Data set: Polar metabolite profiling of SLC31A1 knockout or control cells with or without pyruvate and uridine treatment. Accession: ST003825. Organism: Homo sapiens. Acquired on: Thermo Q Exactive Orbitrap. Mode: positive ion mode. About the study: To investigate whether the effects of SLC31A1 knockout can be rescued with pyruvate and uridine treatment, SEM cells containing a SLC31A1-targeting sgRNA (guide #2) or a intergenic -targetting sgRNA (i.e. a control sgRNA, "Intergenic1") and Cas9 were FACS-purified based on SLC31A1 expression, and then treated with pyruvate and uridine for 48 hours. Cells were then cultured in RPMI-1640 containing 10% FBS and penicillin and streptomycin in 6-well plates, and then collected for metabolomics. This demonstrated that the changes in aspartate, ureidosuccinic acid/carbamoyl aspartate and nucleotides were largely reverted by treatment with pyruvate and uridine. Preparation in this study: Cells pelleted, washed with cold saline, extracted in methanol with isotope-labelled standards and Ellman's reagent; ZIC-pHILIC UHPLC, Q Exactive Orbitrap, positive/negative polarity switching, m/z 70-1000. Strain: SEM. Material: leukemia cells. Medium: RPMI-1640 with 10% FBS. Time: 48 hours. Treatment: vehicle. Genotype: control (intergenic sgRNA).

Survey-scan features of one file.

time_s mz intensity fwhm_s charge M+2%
1098 870.706 8.2e4 14 - -
1098 848.723 8.0e4 12 - -
1098 560.826 6.3e4 15 - -
1098 452.813 5.4e4 9 - -
1098 792.732 5.2e4 6 - -
1098 270.900 5.1e4 13 - -
1098 161.165 4.2e4 23 - -
1100 434.828 4.2e5 18 - -
1100 496.830 3.3e5 20 - -
1100 456.811 3.2e5 14 - -
1100 558.828 3.0e5 20 - -
1100 412.846 2.7e5 20 - -
1100 580.810 2.6e5 14 - -
1100 160.907 1.3e5 24 - -
1100 195.123 1.1e5 116 - -
1100 352.844 1.0e5 18 - -
1100 764.741 9.4e4 15 - -
1100 726.789 9.3e4 14 - -
1100 746.711 8.6e4 20 - -
1100 642.808 8.2e4 22 - -
1100 122.096 6.6e4 17 - -
1100 222.917 6.6e4 23 - -
1100 576.801 5.6e4 17 - -
1100 520.810 5.3e4 15 - -
1100 414.845 4.4e4 15 - -
1101 80.954 3.0e5 30 - -
1101 144.921 2.9e5 18 - -
1101 600.730 2.1e5 15 - -
1101 534.760 1.7e5 18 - -
1101 702.744 1.4e5 18 - -
1101 144.973 1.2e5 21 - -
1101 496.766 1.1e5 17 - -
1101 556.765 9.7e4 20 - -
1101 640.746 9.4e4 23 - -
1101 706.690 8.4e4 11 - -
1101 684.706 8.1e4 9 - -
1101 640.720 7.5e4 15 - -
1101 330.863 6.4e4 20 - -
1101 886.680 6.1e4 27 - -
1101 167.154 6.0e4 85 - -
1101 178.123 5.9e4 107 - -
1101 954.687 5.7e4 8 - -
1101 436.826 5.7e4 17 - -
1101 474.847 5.6e4 24 - -
1101 163.903 5.4e4 18 - -
1101 390.865 5.4e4 20 - -
1101 536.758 5.0e4 26 - -
1101 598.783 4.5e4 24 - -
1101 602.729 4.3e4 8 - -
1101 665.737 4.3e4 12 - -
1101 768.689 4.2e4 30 - -
1101 116.071 3.9e4 94 - -
1101 582.810 3.8e4 12 - -
1101 536.785 3.4e4 23 - -
1103 494.767 4.2e5 23 - -
1103 596.785 1.8e5 20 - -
1103 240.886 1.7e5 23 - -
1103 534.786 1.5e5 18 - -
1103 618.763 1.2e5 20 - -
1103 578.748 1.2e5 14 - -
1103 550.735 1.2e5 18 - -
1103 172.133 9.3e4 102 - -
1103 786.725 9.3e4 15 - -
1103 346.849 8.2e4 20 - -
1103 122.945 8.1e4 26 - -
1103 658.783 7.6e4 20 - -
1103 512.739 6.7e4 17 - -
1103 112.039 6.3e4 107 - -
1103 700.681 6.2e4 18 - -
1103 452.800 5.1e4 17 - -
1103 948.680 5.1e4 15 - -
1103 868.646 3.8e4 21 - -
1104 144.922 2.3e5 24 - -
1104 472.784 1.9e5 17 - -
1104 680.761 1.3e5 20 - -
1104 488.759 1.1e5 17 - -
1104 616.700 1.1e5 23 - -
1104 662.729 1.0e5 17 - -
1104 368.818 9.3e4 20 - -
1104 902.656 6.0e4 15 - -
1104 704.743 4.8e4 12 - -
1104 762.680 4.7e4 26 - -
1104 864.699 4.5e4 20 - -
1104 90.055 4.1e4 107 - -
1104 286.835 4.1e4 15 - -
1104 138.055 3.9e4 105 - -
1104 144.939 3.8e4 15 - -
1104 246.881 3.6e4 23 - -
1104 286.874 3.6e4 14 - -
1104 164.903 3.4e4 14 - -
1106 328.865 4.2e5 23 - -
1106 366.820 3.9e5 18 - -
1106 244.883 2.5e5 21 - -
1106 450.803 2.3e5 20 - -
1106 428.819 2.1e5 18 - -
1106 512.803 2.0e5 21 - -
1106 444.794 1.0e5 18 - -
1106 446.767 8.1e4 18 - -
1106 694.673 6.4e4 15 - -
1106 346.837 6.3e4 17 - -
